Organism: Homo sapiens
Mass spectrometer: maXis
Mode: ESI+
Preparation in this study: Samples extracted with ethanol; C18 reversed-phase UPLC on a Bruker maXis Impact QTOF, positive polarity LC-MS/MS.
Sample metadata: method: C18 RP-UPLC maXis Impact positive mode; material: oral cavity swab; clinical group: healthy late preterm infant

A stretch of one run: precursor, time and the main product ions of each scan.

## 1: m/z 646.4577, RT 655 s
[99.0814, 342]
[115.0764, 325]
[115.9630, 254]
[117.0904, 590]
[175.1333, 481]
[203.0935, 462]
[213.9321, 285]
[231.9421, 342]
[233.1754, 309]
[233.9370, 285]
[254.9595, 289]
[313.1964, 254]
[337.1057, 930]
[351.2292, 264]
[380.2454, 350]
[389.2517, 635]
[409.2685, 351]
[438.2873, 513]
[445.2773, 330]
[447.2928, 999]
[467.3087, 541]
[496.3305, 330]
[496.8436, 291]
[505.3315, 624]
[563.3752, 799]
[564.3824, 258]
[621.4144, 704]
[622.4224, 314]

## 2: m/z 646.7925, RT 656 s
[99.0808, 305]
[115.0760, 258]
[115.9645, 283]
[117.0918, 698]
[174.0721, 349]
[175.1339, 443]
[203.0947, 417]
[213.9308, 415]
[231.9401, 348]
[233.1750, 389]
[313.1984, 343]
[337.1051, 751]
[371.2405, 247]
[389.2514, 959]
[409.2657, 404]
[409.7707, 257]
[438.2881, 580]
[438.7898, 252]
[447.2938, 986]
[448.2976, 254]
[467.3092, 470]
[467.8118, 306]
[496.3297, 434]
[505.3324, 922]
[525.3519, 290]
[563.3753, 811]
[621.4166, 999]
[622.4255, 248]

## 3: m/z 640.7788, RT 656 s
[99.0815, 280]
[108.0862, 231]
[115.0768, 293]
[117.0914, 500]
[157.1215, 232]
[175.1343, 350]
[186.1229, 211]
[215.1472, 178]
[233.1752, 297]
[313.1978, 188]
[331.2082, 264]
[371.2394, 232]
[380.2494, 342]
[389.2512, 663]
[409.2667, 508]
[438.2862, 467]
[438.7907, 188]
[445.2768, 169]
[447.2953, 999]
[448.2979, 193]
[467.3130, 244]
[467.8131, 209]
[496.3290, 293]
[503.3172, 227]
[505.3355, 531]
[563.3748, 439]
[621.4197, 499]
[638.4336, 207]

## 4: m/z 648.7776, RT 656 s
[115.0763, 57]
[117.0913, 101]
[157.1041, 68]
[175.1331, 68]
[186.1255, 52]
[213.9320, 62]
[231.9427, 82]
[254.9581, 56]
[261.1344, 65]
[313.1996, 73]
[331.2105, 58]
[337.1043, 294]
[351.2273, 55]
[380.2469, 125]
[389.2510, 176]
[409.2687, 90]
[409.7676, 53]
[438.2880, 142]
[447.2921, 224]
[467.3085, 110]
[496.3292, 89]
[505.3334, 132]
[506.3394, 59]
[525.3485, 60]
[563.3739, 136]
[621.4220, 145]
[622.4211, 62]
[648.7780, 999]

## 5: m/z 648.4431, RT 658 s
[117.0910, 74]
[174.0714, 35]
[175.1331, 51]
[186.1247, 49]
[203.0944, 39]
[232.1153, 46]
[233.1774, 35]
[313.2002, 40]
[331.2098, 46]
[337.1054, 142]
[351.2254, 40]
[380.2485, 60]
[380.7516, 37]
[389.2521, 113]
[409.2688, 67]
[438.2899, 82]
[438.7909, 32]
[447.2928, 122]
[448.2979, 43]
[467.3094, 78]
[467.8115, 36]
[496.3292, 55]
[505.3338, 108]
[506.3353, 35]
[525.3530, 33]
[563.3755, 92]
[621.4182, 124]
[648.4435, 999]

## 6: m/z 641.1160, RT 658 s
[99.0802, 286]
[115.0758, 317]
[117.0904, 697]
[157.1033, 271]
[157.1235, 319]
[175.1326, 530]
[233.1754, 360]
[313.1995, 378]
[331.2064, 332]
[371.2399, 268]
[380.2474, 386]
[389.2493, 819]
[409.2689, 645]
[438.2905, 521]
[438.7900, 299]
[447.2911, 999]
[448.2978, 291]
[467.3111, 656]
[496.3305, 403]
[496.8316, 340]
[505.3338, 882]
[506.3367, 262]
[525.3495, 265]
[563.3768, 592]
[621.4177, 643]
[622.4160, 266]
[638.0958, 283]
[638.4280, 267]

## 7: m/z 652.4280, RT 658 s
[155.0776, 141]
[174.0730, 244]
[175.0719, 112]
[203.0938, 220]
[209.0316, 138]
[232.1143, 244]
[233.1118, 136]
[247.0467, 188]
[249.0633, 201]
[261.1370, 172]
[305.0914, 107]
[307.1053, 158]
[309.1022, 109]
[337.1045, 971]
[338.1098, 182]
[423.1892, 128]
[447.2943, 183]
[481.2268, 154]
[505.3371, 184]
[539.2725, 127]
[563.3756, 158]
[597.3070, 118]
[621.4186, 229]
[648.4472, 163]
[648.7786, 983]
[649.1105, 999]
[649.4477, 555]
[649.7823, 146]

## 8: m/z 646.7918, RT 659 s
[99.0815, 339]
[117.0910, 618]
[174.0725, 377]
[175.1339, 526]
[186.1238, 324]
[313.2004, 328]
[331.2086, 329]
[337.1042, 352]
[351.2263, 338]
[371.2400, 252]
[380.2474, 616]
[380.7497, 257]
[389.2516, 946]
[409.2681, 526]
[409.7695, 341]
[438.2880, 656]
[438.7881, 306]
[447.2932, 999]
[448.2940, 283]
[467.3076, 585]
[467.8128, 278]
[496.3307, 377]
[505.3359, 826]
[506.3376, 307]
[525.3538, 359]
[563.3765, 889]
[621.4197, 840]
[622.4229, 256]

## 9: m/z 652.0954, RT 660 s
[155.0787, 44]
[174.0723, 104]
[203.0943, 92]
[209.0307, 54]
[232.1145, 91]
[247.0484, 55]
[249.0604, 78]
[251.0574, 43]
[261.1342, 49]
[290.1571, 36]
[307.1042, 66]
[337.1054, 255]
[338.1072, 57]
[365.1445, 76]
[423.1880, 49]
[447.2928, 51]
[481.2339, 48]
[505.3336, 61]
[539.2740, 44]
[563.3765, 72]
[597.3145, 44]
[621.4191, 76]
[648.1092, 55]
[648.4421, 677]
[648.7768, 999]
[649.1120, 567]
[649.4460, 175]
[649.7750, 50]

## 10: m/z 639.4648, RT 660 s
[87.0448, 202]
[108.0870, 203]
[115.0754, 206]
[117.0918, 608]
[157.1218, 355]
[175.1330, 529]
[186.1251, 245]
[233.1744, 331]
[313.2001, 188]
[331.2077, 261]
[351.2252, 290]
[371.2426, 253]
[380.2473, 437]
[389.2516, 860]
[409.2695, 521]
[409.7680, 342]
[438.2877, 651]
[438.7925, 217]
[447.2925, 999]
[448.2926, 214]
[467.3105, 443]
[467.8108, 249]
[496.3282, 489]
[496.8283, 274]
[505.3362, 816]
[525.3515, 314]
[563.3765, 537]
[621.4199, 505]

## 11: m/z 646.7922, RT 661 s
[117.0917, 552]
[175.1329, 484]
[186.1247, 326]
[203.0942, 275]
[232.1150, 257]
[233.1743, 223]
[313.1971, 271]
[331.2107, 249]
[337.1031, 283]
[351.2254, 297]
[371.2429, 270]
[380.2469, 402]
[389.2533, 783]
[409.2684, 559]
[409.7679, 320]
[438.2881, 584]
[447.2940, 999]
[448.2956, 217]
[467.3107, 487]
[467.8120, 256]
[496.3301, 286]
[505.3351, 820]
[506.3399, 234]
[525.3492, 342]
[563.3775, 683]
[564.3793, 241]
[621.4174, 719]
[622.4225, 268]

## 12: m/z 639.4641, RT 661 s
[115.0762, 229]
[117.0919, 622]
[157.1044, 258]
[157.1210, 199]
[175.1341, 442]
[186.1251, 272]
[233.1760, 294]
[313.1968, 275]
[331.2109, 271]
[351.2272, 235]
[371.2434, 229]
[380.2460, 537]
[389.2523, 758]
[409.2707, 442]
[409.7698, 237]
[438.2904, 726]
[438.7929, 225]
[447.2946, 999]
[467.3099, 456]
[467.8122, 194]
[496.3310, 325]
[496.8334, 225]
[505.3356, 665]
[506.3398, 240]
[525.3510, 283]
[563.3773, 480]
[564.3801, 191]
[621.4175, 502]

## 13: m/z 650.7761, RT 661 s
[174.0720, 42]
[203.0929, 29]
[209.0318, 25]
[232.1134, 33]
[249.0633, 28]
[307.1059, 32]
[337.1049, 109]
[365.1435, 23]
[389.2513, 24]
[447.2938, 31]
[481.2285, 21]
[505.3362, 29]
[539.2740, 20]
[563.3735, 30]
[597.3147, 26]
[621.4179, 32]
[648.1090, 829]
[648.4442, 999]
[648.7780, 558]
[649.1139, 261]

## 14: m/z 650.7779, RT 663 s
[155.0792, 22]
[174.0722, 30]
[203.0934, 39]
[232.1119, 22]
[249.0620, 42]
[307.1058, 28]
[337.1054, 101]
[338.1074, 22]
[365.1479, 25]
[423.1912, 23]
[447.2925, 25]
[505.3349, 33]
[539.2708, 22]
[563.3777, 24]
[621.4180, 38]
[647.7714, 20]
[648.1094, 837]
[648.4436, 999]
[648.7789, 621]
[649.1129, 262]

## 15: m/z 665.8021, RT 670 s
[115.0763, 359]
[117.0918, 819]
[157.1038, 267]
[157.1221, 287]
[174.0715, 335]
[175.1333, 529]
[232.1126, 386]
[233.1764, 310]
[261.1366, 320]
[371.2403, 324]
[380.2505, 414]
[387.2343, 375]
[389.2539, 838]
[409.2640, 539]
[409.7681, 304]
[438.2911, 428]
[438.7923, 531]
[445.2780, 311]
[447.2929, 880]
[467.3103, 418]
[496.3317, 563]
[496.8293, 339]
[503.3195, 489]
[505.3336, 999]
[525.3514, 405]
[563.3748, 621]
[621.4158, 717]
[663.4637, 436]

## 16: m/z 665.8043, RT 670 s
[99.0809, 247]
[115.0762, 376]
[117.0916, 817]
[157.1068, 250]
[157.1225, 294]
[175.1337, 541]
[186.1245, 376]
[232.1137, 251]
[351.2233, 379]
[380.2471, 582]
[380.7465, 250]
[387.2371, 308]
[389.2516, 665]
[409.2715, 500]
[438.2912, 536]
[438.7933, 312]
[447.2932, 999]
[448.2938, 302]
[467.3094, 598]
[496.3282, 404]
[496.8368, 263]
[505.3369, 708]
[506.3376, 288]
[525.3566, 313]
[525.8549, 262]
[563.3817, 679]
[621.4170, 565]
[622.4214, 304]

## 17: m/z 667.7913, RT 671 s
[99.0798, 37]
[115.0741, 40]
[117.0911, 66]
[175.1332, 54]
[232.1157, 33]
[233.1747, 39]
[261.1336, 37]
[313.1993, 37]
[331.2093, 48]
[351.2260, 30]
[380.2458, 66]
[380.7454, 36]
[389.2540, 93]
[409.2676, 90]
[438.2886, 81]
[445.2774, 43]
[447.2928, 138]
[467.3070, 67]
[467.8122, 40]
[496.3289, 66]
[503.3168, 34]
[505.3363, 108]
[525.3502, 49]
[554.3701, 32]
[563.3780, 108]
[621.4195, 116]
[622.4239, 60]
[667.7924, 999]

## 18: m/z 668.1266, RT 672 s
[99.0811, 87]
[117.0919, 137]
[175.1339, 91]
[186.1238, 67]
[203.0944, 57]
[313.2005, 71]
[331.2074, 67]
[351.2268, 83]
[371.2412, 76]
[380.2464, 94]
[389.2506, 156]
[409.2679, 122]
[409.7724, 79]
[438.2899, 178]
[438.7923, 68]
[447.2937, 212]
[448.2964, 59]
[467.3067, 117]
[467.8123, 87]
[496.3280, 121]
[503.3226, 67]
[505.3345, 154]
[525.3533, 56]
[525.8550, 60]
[563.3762, 152]
[621.4219, 158]
[622.4176, 66]
[668.1270, 999]

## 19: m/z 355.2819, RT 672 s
[105.0345, 112]
[115.9645, 89]
[265.0064, 57]
[355.2820, 999]

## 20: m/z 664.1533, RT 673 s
[115.0755, 350]
[117.0921, 601]
[157.1023, 246]
[157.1240, 248]
[175.1336, 582]
[186.1251, 382]
[233.1760, 484]
[313.1999, 328]
[331.2106, 247]
[371.2419, 254]
[380.2479, 461]
[380.7482, 268]
[389.2518, 806]
[409.2682, 546]
[409.7693, 360]
[438.2873, 743]
[438.7937, 338]
[447.2921, 999]
[448.2965, 283]
[467.3114, 369]
[467.8138, 316]
[496.3318, 560]
[505.3359, 885]
[506.3371, 231]
[525.3512, 388]
[563.3773, 755]
[621.4201, 733]
[622.4225, 271]

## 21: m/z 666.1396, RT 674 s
[99.0807, 237]
[115.0760, 266]
[117.0911, 570]
[157.1228, 267]
[175.1339, 475]
[186.1257, 279]
[233.1755, 284]
[313.1985, 266]
[331.2106, 242]
[351.2239, 253]
[371.2410, 235]
[380.2487, 452]
[389.2506, 795]
[409.2689, 540]
[409.7697, 292]
[438.2899, 508]
[438.7913, 270]
[447.2935, 999]
[448.2981, 242]
[467.3111, 454]
[467.8141, 347]
[496.3306, 393]
[496.8358, 245]
[505.3354, 802]
[525.3514, 270]
[563.3767, 789]
[621.4202, 802]
[622.4199, 269]

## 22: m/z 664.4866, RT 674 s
[115.0758, 340]
[117.0913, 741]
[157.1220, 292]
[175.1344, 627]
[186.1248, 273]
[233.1744, 270]
[313.1994, 401]
[331.2108, 293]
[351.2248, 415]
[371.2421, 280]
[380.2482, 480]
[389.2516, 871]
[409.2672, 680]
[409.7718, 328]
[438.2892, 905]
[438.7901, 258]
[447.2932, 999]
[448.2953, 281]
[467.3090, 721]
[467.8102, 381]
[496.3313, 597]
[496.8318, 354]
[505.3357, 819]
[525.3526, 349]
[563.3763, 831]
[564.3797, 298]
[621.4220, 729]
[622.4246, 320]

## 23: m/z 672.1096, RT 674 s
[99.0826, 76]
[155.0793, 76]
[174.0714, 199]
[175.0708, 116]
[203.0927, 309]
[204.0912, 101]
[209.0318, 118]
[232.1153, 232]
[233.1124, 74]
[247.0486, 95]
[249.0637, 173]
[261.1350, 104]
[307.1040, 125]
[309.1008, 74]
[365.1462, 162]
[367.1417, 88]
[423.1902, 123]
[425.1905, 106]
[481.2354, 115]
[483.2293, 72]
[505.3340, 94]
[539.2746, 174]
[563.3740, 166]
[621.4242, 135]
[668.1302, 159]
[668.4601, 999]
[668.7961, 443]
[669.1272, 244]

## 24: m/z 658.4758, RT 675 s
[87.0450, 240]
[108.0853, 246]
[115.0755, 403]
[117.0920, 609]
[157.1222, 233]
[175.1345, 498]
[186.1239, 235]
[233.1759, 484]
[313.2000, 216]
[317.1733, 355]
[331.2130, 242]
[351.2239, 270]
[380.2504, 526]
[389.2508, 626]
[409.2682, 634]
[409.7649, 370]
[438.2887, 749]
[438.7885, 345]
[447.2926, 999]
[448.2952, 336]
[467.3070, 571]
[467.8136, 385]
[496.3298, 547]
[505.3358, 681]
[506.3406, 281]
[525.3510, 382]
[563.3753, 564]
[621.4205, 526]

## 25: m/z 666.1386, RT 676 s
[117.0911, 584]
[157.1040, 270]
[157.1213, 274]
[175.1334, 482]
[186.1247, 352]
[233.1759, 294]
[313.2003, 287]
[331.2106, 277]
[380.2462, 517]
[389.2506, 917]
[409.2671, 716]
[409.7686, 320]
[438.2875, 657]
[438.7887, 382]
[447.2931, 999]
[448.2957, 270]
[467.3069, 569]
[467.8105, 315]
[496.3307, 375]
[496.8338, 287]
[505.3330, 891]
[506.3400, 355]
[525.3519, 305]
[554.3741, 292]
[563.3755, 775]
[564.3791, 268]
[621.4175, 900]
[622.4211, 292]

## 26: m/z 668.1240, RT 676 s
[117.0916, 89]
[157.1047, 49]
[175.1340, 76]
[186.1238, 56]
[233.1756, 45]
[313.1993, 62]
[331.2096, 46]
[351.2250, 66]
[371.2433, 50]
[380.2457, 94]
[389.2518, 155]
[409.2675, 121]
[409.7683, 65]
[438.2885, 171]
[438.7887, 63]
[447.2926, 158]
[467.3083, 138]
[467.8088, 60]
[496.3329, 93]
[496.8318, 46]
[505.3353, 149]
[506.3379, 44]
[525.3528, 76]
[554.3693, 46]
[563.3767, 113]
[621.4175, 135]
[622.4221, 61]
[668.1242, 999]

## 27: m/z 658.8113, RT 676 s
[108.0859, 390]
[115.0757, 278]
[117.0913, 913]
[157.1062, 265]
[157.1228, 449]
[175.1329, 628]
[186.1249, 432]
[233.1735, 475]
[313.2001, 298]
[317.1750, 280]
[331.2110, 302]
[351.2248, 267]
[371.2428, 269]
[380.2468, 583]
[389.2497, 834]
[409.2671, 525]
[409.7669, 319]
[438.2885, 876]
[438.7908, 404]
[447.2922, 999]
[467.3088, 636]
[467.8146, 390]
[496.3289, 513]
[496.8338, 318]
[505.3319, 879]
[525.3531, 327]
[563.3746, 537]
[621.4181, 587]

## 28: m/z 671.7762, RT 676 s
[155.0789, 59]
[174.0721, 119]
[203.0935, 96]
[209.0304, 79]
[232.1145, 112]
[233.1114, 36]
[247.0475, 57]
[249.0633, 75]
[261.1336, 36]
[262.1365, 38]
[290.1573, 47]
[307.1038, 66]
[365.1450, 64]
[423.1866, 51]
[481.2246, 62]
[483.2279, 45]
[505.3331, 41]
[539.2708, 48]
[563.3774, 60]
[597.3088, 38]
[621.4177, 95]
[667.4557, 43]
[667.7881, 164]
[668.1251, 999]
[668.4581, 811]
[668.7930, 381]
[669.1285, 107]
[669.4603, 45]

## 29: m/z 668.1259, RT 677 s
[117.0919, 89]
[175.1336, 57]
[186.1251, 51]
[313.1982, 53]
[331.2100, 50]
[351.2244, 47]
[371.2420, 55]
[380.2478, 91]
[389.2511, 127]
[409.2687, 106]
[409.7692, 50]
[438.2876, 126]
[438.7902, 59]
[447.2935, 157]
[448.2980, 39]
[467.3086, 110]
[467.8103, 53]
[496.3307, 86]
[496.8343, 52]
[505.3344, 148]
[506.3392, 41]
[525.3507, 65]
[554.3733, 47]
[563.3764, 118]
[564.3809, 47]
[621.4180, 153]
[622.4227, 54]
[668.1259, 999]

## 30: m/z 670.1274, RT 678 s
[505.3364, 22]
[563.3730, 21]
[621.4191, 22]
[667.4567, 783]
[667.7906, 999]
[668.1260, 621]
[668.4606, 270]

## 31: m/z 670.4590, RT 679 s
[174.0720, 26]
[621.4210, 22]
[667.4576, 958]
[667.7919, 999]
[668.1273, 716]
[668.4611, 325]
[668.7952, 116]

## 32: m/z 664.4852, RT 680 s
[99.0817, 224]
[117.0916, 618]
[175.1337, 438]
[186.1250, 229]
[233.1751, 254]
[313.2000, 287]
[331.2102, 228]
[351.2256, 270]
[371.2412, 288]
[380.2469, 400]
[389.2516, 661]
[409.2689, 544]
[409.7695, 300]
[438.2898, 554]
[438.7904, 292]
[447.2934, 999]
[448.2965, 223]
[467.3114, 506]
[467.8130, 266]
[495.2677, 407]
[496.3308, 437]
[496.8324, 236]
[505.3355, 809]
[525.3524, 308]
[551.3308, 256]
[563.3774, 681]
[621.4195, 679]
[622.4227, 257]

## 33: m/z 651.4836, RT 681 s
[87.0447, 137]
[99.0817, 150]
[108.0864, 265]
[115.0755, 143]
[117.0900, 238]
[137.1060, 158]
[157.1055, 41]
[157.1250, 77]
[166.1291, 90]
[175.1334, 253]
[186.1278, 64]
[215.1694, 50]
[233.1758, 153]
[244.1690, 63]
[291.2171, 57]
[313.1996, 58]
[331.2075, 49]
[337.1043, 999]
[338.1078, 206]
[389.2523, 110]
[429.2866, 55]
[447.2944, 121]
[505.3395, 172]
[563.3737, 158]
[621.4173, 115]
[648.1121, 73]
[648.4591, 94]
[648.7747, 85]

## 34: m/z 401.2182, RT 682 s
[115.9633, 83]
[147.1173, 234]
[148.1210, 67]
[191.1408, 138]
[208.0397, 107]
[230.0618, 57]
[246.0885, 50]
[248.0711, 301]
[250.0661, 147]
[262.0492, 106]
[264.1000, 220]
[265.0684, 52]
[266.0916, 82]
[271.1093, 138]
[278.0818, 75]
[291.0799, 68]
[325.1488, 110]
[326.1467, 59]
[344.6649, 130]
[345.1712, 77]
[345.6617, 84]
[347.1587, 55]
[352.6791, 999]
[353.1827, 360]
[353.6777, 253]
[354.1806, 168]
[354.6781, 93]
[399.3093, 964]

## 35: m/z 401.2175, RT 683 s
[95.0856, 46]
[105.0347, 43]
[115.9640, 127]
[133.9717, 41]
[147.1175, 161]
[163.0776, 48]
[191.1441, 175]
[208.0389, 88]
[246.0931, 46]
[248.0734, 215]
[250.0663, 78]
[264.1036, 116]
[265.1056, 46]
[266.0965, 81]
[271.1031, 73]
[325.1537, 67]
[344.6632, 62]
[352.6798, 599]
[353.1830, 241]
[353.6815, 206]
[354.1730, 85]
[399.3077, 999]

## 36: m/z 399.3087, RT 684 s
[115.9645, 90]
[116.9720, 50]
[147.1159, 89]
[208.0410, 55]
[248.0684, 67]
[352.6813, 214]
[353.1743, 71]
[353.6761, 43]
[379.3074, 47]
[399.3083, 999]

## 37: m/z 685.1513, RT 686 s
[99.0807, 345]
[115.0769, 617]
[117.0918, 819]
[157.1194, 444]
[174.0729, 426]
[175.1321, 527]
[233.1761, 366]
[262.1331, 341]
[313.2029, 407]
[371.2450, 384]
[380.2467, 554]
[387.2392, 391]
[389.2502, 866]
[408.2596, 396]
[409.2690, 527]
[409.7674, 318]
[438.2906, 527]
[445.2766, 442]
[447.2934, 999]
[467.3152, 531]
[496.3312, 615]
[503.3202, 474]
[505.3342, 829]
[525.3565, 329]
[563.3852, 900]
[619.3994, 408]
[621.4205, 752]
[679.4588, 944]

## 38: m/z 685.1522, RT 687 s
[87.0447, 320]
[99.0813, 429]
[115.0762, 382]
[117.0909, 489]
[175.1333, 796]
[186.1256, 619]
[215.1470, 435]
[233.1771, 418]
[261.1337, 311]
[331.2104, 477]
[380.2487, 690]
[387.2329, 363]
[389.2531, 608]
[409.2727, 393]
[437.2781, 364]
[438.2891, 888]
[447.2928, 703]
[467.3098, 819]
[496.3312, 613]
[505.3334, 999]
[525.3494, 481]
[561.3602, 353]
[563.3738, 738]
[583.3910, 330]
[619.4097, 389]
[621.4207, 785]
[677.4490, 345]
[679.4615, 930]

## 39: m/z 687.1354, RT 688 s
[115.0756, 58]
[117.0922, 67]
[157.1214, 51]
[175.1326, 58]
[186.1236, 42]
[233.1748, 55]
[313.2002, 52]
[331.2125, 37]
[342.2220, 47]
[380.2461, 99]
[389.2525, 105]
[409.2637, 56]
[409.7685, 52]
[438.2912, 117]
[445.2740, 48]
[447.2919, 143]
[467.3057, 74]
[467.8089, 48]
[496.3319, 119]
[505.3351, 73]
[525.3555, 69]
[554.3699, 41]
[563.3766, 110]
[621.4194, 113]
[679.4619, 119]
[680.4670, 48]
[685.4366, 202]
[687.1392, 999]

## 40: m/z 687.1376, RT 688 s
[99.0816, 43]
[115.0758, 37]
[117.0919, 77]
[175.1326, 54]
[186.1254, 46]
[351.2250, 35]
[371.2388, 44]
[380.2475, 51]
[389.2521, 95]
[409.2665, 100]
[409.7710, 45]
[438.2891, 118]
[438.7914, 51]
[447.2910, 113]
[467.3103, 73]
[467.8106, 44]
[496.3313, 70]
[496.8315, 38]
[505.3319, 93]
[506.3353, 42]
[525.3572, 42]
[554.3744, 36]
[563.3758, 82]
[621.4195, 79]
[622.4156, 41]
[679.4610, 113]
[685.4376, 106]
[687.1383, 999]

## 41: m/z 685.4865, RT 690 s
[99.0807, 373]
[115.0762, 305]
[117.0914, 672]
[157.1205, 356]
[175.1335, 556]
[186.1244, 322]
[233.1729, 321]
[331.2112, 320]
[380.2464, 721]
[389.2502, 793]
[409.2673, 679]
[409.7713, 376]
[438.2895, 843]
[438.7915, 384]
[447.2927, 999]
[448.2962, 332]
[467.3087, 569]
[467.8134, 302]
[496.3322, 525]
[496.8338, 360]
[505.3355, 863]
[525.3541, 443]
[554.3730, 357]
[563.3761, 819]
[621.4187, 938]
[622.4208, 330]
[679.4586, 912]
[680.4645, 410]

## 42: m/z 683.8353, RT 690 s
[115.0746, 264]
[117.0918, 645]
[157.1053, 253]
[157.1224, 290]
[175.1336, 522]
[186.1237, 269]
[233.1746, 282]
[313.2008, 344]
[331.2086, 390]
[351.2255, 271]
[365.1368, 377]
[366.1398, 478]
[380.2452, 438]
[389.2523, 574]
[409.2688, 640]
[409.7696, 265]
[438.2888, 663]
[438.7882, 277]
[447.2930, 999]
[467.3099, 522]
[467.8120, 414]
[496.3305, 516]
[505.3349, 778]
[525.3517, 330]
[563.3771, 631]
[621.4191, 634]
[622.4235, 258]
[679.4568, 796]

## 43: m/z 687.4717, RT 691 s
[117.0908, 135]
[175.1334, 72]
[186.1254, 56]
[233.1738, 50]
[313.1989, 59]
[351.2217, 58]
[371.2388, 49]
[380.2454, 94]
[389.2513, 149]
[409.2677, 157]
[409.7710, 54]
[438.2893, 129]
[438.7898, 72]
[447.2915, 165]
[448.2953, 45]
[467.3102, 156]
[467.8100, 66]
[496.3282, 92]
[496.8312, 47]
[505.3340, 126]
[506.3371, 48]
[525.3506, 85]
[554.3712, 73]
[563.3766, 113]
[621.4163, 129]
[622.4242, 47]
[679.4592, 156]
[687.4724, 999]

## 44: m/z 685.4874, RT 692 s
[117.0915, 696]
[157.1226, 265]
[175.1341, 525]
[186.1255, 388]
[233.1757, 274]
[313.1985, 291]
[351.2270, 307]
[371.2402, 311]
[380.2482, 458]
[380.7478, 314]
[389.2531, 642]
[409.2672, 686]
[409.7716, 326]
[438.2896, 747]
[438.7908, 375]
[447.2946, 861]
[467.3112, 710]
[467.8139, 372]
[496.3315, 611]
[496.8316, 329]
[505.3344, 999]
[525.3504, 354]
[525.8505, 263]
[563.3771, 816]
[621.4193, 730]
[622.4244, 284]
[679.4604, 909]
[680.4631, 372]

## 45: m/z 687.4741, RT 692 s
[117.0913, 93]
[157.1057, 42]
[175.1339, 60]
[186.1257, 40]
[313.2000, 65]
[351.2249, 50]
[371.2416, 51]
[380.2476, 97]
[380.7489, 54]
[389.2517, 108]
[409.2675, 124]
[409.7689, 52]
[438.2887, 140]
[438.7933, 55]
[447.2935, 133]
[467.3106, 113]
[467.8113, 62]
[496.3333, 103]
[496.8331, 58]
[505.3360, 110]
[525.3520, 71]
[525.8549, 47]
[563.3773, 105]
[621.4219, 96]
[622.4256, 47]
[679.4613, 141]
[680.4656, 59]
[687.4733, 999]

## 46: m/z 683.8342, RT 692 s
[117.0920, 664]
[157.1043, 351]
[175.1335, 554]
[186.1250, 423]
[233.1754, 484]
[313.1999, 371]
[331.2104, 329]
[351.2269, 336]
[365.1380, 358]
[366.1386, 328]
[371.2425, 383]
[380.2468, 608]
[389.2514, 857]
[409.2685, 831]
[438.2906, 682]
[438.7898, 417]
[447.2939, 903]
[467.3105, 739]
[467.8115, 411]
[496.3319, 638]
[496.8333, 336]
[505.3360, 999]
[525.3527, 486]
[563.3771, 889]
[621.4182, 741]
[622.4218, 347]
[679.4594, 885]
[680.4612, 338]

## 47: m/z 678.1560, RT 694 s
[99.0805, 38]
[108.0871, 46]
[115.0768, 50]
[117.0913, 110]
[157.1239, 53]
[175.1332, 99]
[233.1776, 65]
[313.1988, 42]
[337.1048, 496]
[338.1066, 93]
[365.1363, 999]
[366.1397, 201]
[371.2434, 53]
[380.2441, 65]
[389.2520, 100]
[409.2667, 105]
[409.7701, 46]
[438.2907, 105]
[438.7915, 85]
[447.2937, 160]
[467.3097, 75]
[467.8141, 39]
[496.3315, 84]
[496.8283, 40]
[505.3354, 124]
[525.3511, 61]
[563.3781, 68]
[621.4186, 78]

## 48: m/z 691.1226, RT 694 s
[117.0904, 25]
[157.1222, 20]
[174.0719, 23]
[175.0728, 23]
[203.0929, 36]
[204.0954, 26]
[209.0315, 24]
[232.1149, 56]
[249.0638, 29]
[251.0611, 22]
[305.0930, 23]
[307.0995, 20]
[365.1436, 29]
[447.2965, 25]
[505.3374, 37]
[539.2683, 22]
[563.3758, 34]
[597.3102, 30]
[621.4219, 39]
[655.3552, 22]
[679.4618, 54]
[680.4675, 24]
[687.1387, 157]
[687.4740, 999]
[687.8081, 916]
[688.1404, 404]
[688.4761, 100]
[688.8118, 27]

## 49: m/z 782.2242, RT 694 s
[99.0821, 529]
[117.0920, 811]
[157.1214, 683]
[175.1329, 643]
[186.1243, 561]
[215.1449, 599]
[233.1746, 570]
[380.2433, 401]
[389.2522, 489]
[409.2677, 842]
[409.7715, 367]
[438.2870, 575]
[438.7900, 510]
[447.2914, 884]
[467.3098, 999]
[496.3327, 834]
[496.8286, 486]
[505.3365, 739]
[525.3537, 785]
[525.8535, 400]
[554.3729, 496]
[563.3762, 777]
[583.3932, 382]
[612.4188, 365]
[612.9223, 345]
[621.4207, 573]
[679.4601, 582]
[737.5040, 692]

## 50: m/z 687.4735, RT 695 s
[117.0918, 67]
[175.1333, 52]
[186.1239, 46]
[313.1993, 42]
[331.2085, 38]
[351.2256, 39]
[371.2408, 43]
[380.2479, 84]
[389.2509, 126]
[409.2683, 120]
[409.7708, 57]
[438.2881, 132]
[438.7906, 61]
[447.2926, 128]
[448.2977, 38]
[467.3097, 120]
[467.8121, 54]
[496.3312, 92]
[496.8321, 47]
[505.3351, 106]
[525.3531, 66]
[554.3726, 46]
[563.3769, 94]
[583.3929, 39]
[621.4186, 95]
[679.4608, 136]
[680.4639, 51]
[687.4728, 999]

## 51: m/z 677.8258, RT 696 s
[87.0445, 57]
[99.0818, 54]
[115.0764, 66]
[117.0903, 120]
[175.1331, 132]
[186.1237, 60]
[233.1759, 78]
[313.1995, 63]
[337.1036, 386]
[338.1085, 88]
[365.1361, 999]
[366.1397, 212]
[380.2460, 101]
[380.7474, 57]
[389.2509, 134]
[409.2689, 148]
[409.7697, 69]
[438.2903, 126]
[438.7915, 61]
[447.2925, 193]
[467.3105, 173]
[467.8102, 76]
[496.3295, 112]
[496.8308, 74]
[505.3332, 159]
[525.3551, 75]
[563.3784, 91]
[621.4189, 85]
